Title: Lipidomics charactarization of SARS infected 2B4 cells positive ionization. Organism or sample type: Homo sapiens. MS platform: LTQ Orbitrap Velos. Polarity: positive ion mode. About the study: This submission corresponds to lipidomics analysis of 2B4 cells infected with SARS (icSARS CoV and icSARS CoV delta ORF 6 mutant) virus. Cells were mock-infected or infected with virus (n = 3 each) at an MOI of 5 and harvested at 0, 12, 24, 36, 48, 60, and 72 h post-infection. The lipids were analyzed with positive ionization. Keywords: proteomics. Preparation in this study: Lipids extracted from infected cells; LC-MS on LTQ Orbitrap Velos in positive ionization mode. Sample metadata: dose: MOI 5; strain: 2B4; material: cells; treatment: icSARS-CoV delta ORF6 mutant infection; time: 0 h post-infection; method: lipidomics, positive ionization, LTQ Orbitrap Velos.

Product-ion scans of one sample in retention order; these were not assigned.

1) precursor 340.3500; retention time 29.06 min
```
322.328 1000
304.326 548
323.314 131
305.337 64
283.274 37
269.293 36
255.261 35
241.248 32
321.372 30
```

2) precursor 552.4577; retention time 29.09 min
```
552.463 1000
534.464 341
298.255 123
535.453 20
281.121 18
195.083 11
```

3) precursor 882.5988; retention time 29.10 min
```
864.484 1000
622.537 652
865.224 384
544.416 320
572.368 302
283.083 287
795.633 240
184.007 224
623.592 176
847.663 167
600.570 141
621.594 125
822.669 123
627.636 97
683.508 94
578.430 90
846.785 79
607.703 75
701.604 75
753.490 72
784.563 71
605.722 71
827.623 70
361.115 70
287.104 66
810.531 63
511.361 63
865.930 62
653.362 61
838.653 58
606.745 57
826.817 57
845.737 57
640.603 57
311.342 55
744.600 55
```

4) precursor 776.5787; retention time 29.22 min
```
758.596 1000
591.545 675
183.991 397
577.531 374
```

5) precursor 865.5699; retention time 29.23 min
```
680.637 1000
847.622 721
654.649 306
666.383 232
605.656 146
848.667 112
809.492 99
679.720 86
653.661 86
184.044 75
805.606 72
829.651 71
509.290 69
611.342 67
807.598 59
764.582 57
790.909 52
583.390 50
830.521 50
625.647 45
481.294 45
661.551 45
610.496 43
606.508 43
820.086 41
681.387 40
802.682 38
580.409 38
724.598 37
658.782 37
822.759 36
835.538 35
505.429 35
522.263 35
561.148 35
607.392 34
```

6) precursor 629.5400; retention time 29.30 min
```
341.263 1000
342.262 298
629.545 221
345.233 178
343.243 126
271.173 74
289.194 42
611.445 36
267.212 35
```

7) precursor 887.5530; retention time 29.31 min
```
627.528 1000
282.952 613
605.547 300
869.703 85
645.544 43
603.275 32
341.341 30
```

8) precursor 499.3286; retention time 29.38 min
```
443.267 1000
499.329 820
387.205 394
331.143 40
```

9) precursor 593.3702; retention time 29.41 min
```
537.313 1000
575.474 885
585.151 347
298.259 323
547.518 244
519.389 161
299.321 159
574.595 149
459.285 137
576.440 134
536.450 121
557.443 88
267.286 81
253.213 77
266.294 71
270.254 71
533.238 71
321.157 70
481.268 70
265.261 67
387.229 65
523.216 62
538.319 61
338.415 54
235.231 53
184.014 52
311.175 44
219.228 43
504.546 41
333.336 37
305.296 37
309.061 36
535.429 36
518.724 35
534.089 34
322.175 32
```

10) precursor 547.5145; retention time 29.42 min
```
210.149 1000
530.503 848
227.167 334
529.529 45
512.502 38
```

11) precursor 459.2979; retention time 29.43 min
```
403.230 1000
402.224 298
347.159 145
346.162 95
339.287 78
291.077 32
```

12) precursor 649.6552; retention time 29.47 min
```
184.072 1000
312.324 575
185.076 100
338.339 83
321.312 47
109.100 36
119.084 36
457.276 34
135.116 31
```
